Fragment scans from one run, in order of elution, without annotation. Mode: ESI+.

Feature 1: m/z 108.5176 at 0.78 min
* 79.9380 / 24
* 87.0025 / 35
* 92.0493 / 9
* 96.0110 / 8
* 98.0152 / 100
* 100.0303 / 31

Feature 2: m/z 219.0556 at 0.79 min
* 105.0397 / 40
* 147.0324 / 37
* 155.0415 / 47
* 167.1073 / 36
* 184.0295 / 53
* 190.0685 / 35
* 191.0561 / 100
* 204.0547 / 36
* 208.0489 / 35
* 219.0558 / 90

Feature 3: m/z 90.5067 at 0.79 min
* 79.0157 / 100
* 87.0016 / 58
* 87.5505 / 60
* 88.0257 / 65

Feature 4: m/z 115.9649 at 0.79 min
* 80.9903 / 30
* 87.0415 / 38
* 96.0344 / 46
* 96.9601 / 35
* 97.0698 / 100
* 99.0425 / 32
* 99.0821 / 49
* 105.0355 / 55
* 114.0401 / 23

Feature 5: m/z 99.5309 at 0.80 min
* 81.0677 / 56
* 82.0168 / 100
* 97.9925 / 67

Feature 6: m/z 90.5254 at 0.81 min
* 79.0206 / 100
* 79.0569 / 15
* 87.0024 / 71
* 88.0215 / 74

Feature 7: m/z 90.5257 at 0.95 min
* 79.0215 / 25
* 87.6545 / 25
* 88.0253 / 100
* 88.5222 / 32
* 90.5275 / 30

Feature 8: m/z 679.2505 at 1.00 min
* 185.0879 / 7
* 221.1163 / 7
* 250.0784 / 7
* 267.1463 / 7
* 314.1017 / 7
* 337.1046 / 50
* 365.1346 / 100
* 366.1439 / 33
* 367.1383 / 7
* 457.0135 / 7

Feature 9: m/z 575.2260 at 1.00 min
* 233.0774 / 19
* 261.1099 / 77
* 262.1103 / 25
* 335.0276 / 23
* 337.1071 / 100
* 338.1146 / 24
* 365.1376 / 32
* 417.1011 / 19
* 418.0884 / 21
* 427.0141 / 22

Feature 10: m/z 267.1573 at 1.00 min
* 85.0972 / 28
* 99.0443 / 33
* 125.0965 / 29
* 153.0646 / 31
* 154.0748 / 30
* 187.0242 / 29
* 199.0668 / 29
* 200.0442 / 29
* 249.1455 / 54
* 267.1570 / 100

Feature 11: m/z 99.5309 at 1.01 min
* 79.0156 / 80
* 81.0688 / 44
* 82.0150 / 29
* 88.0206 / 41
* 97.0292 / 100

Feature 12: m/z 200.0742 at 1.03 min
* 91.0535 / 75
* 109.0635 / 69
* 135.1190 / 47
* 155.0161 / 100
* 156.0255 / 51
* 159.9651 / 60
* 179.0838 / 80
* 181.0902 / 51
* 188.0942 / 47
* 200.0737 / 59

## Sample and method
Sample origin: Homo sapiens
MS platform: maXis (Bruker Daltonics maXis series)
Preparation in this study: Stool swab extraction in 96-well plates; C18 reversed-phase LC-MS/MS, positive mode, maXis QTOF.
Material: human stool
Title: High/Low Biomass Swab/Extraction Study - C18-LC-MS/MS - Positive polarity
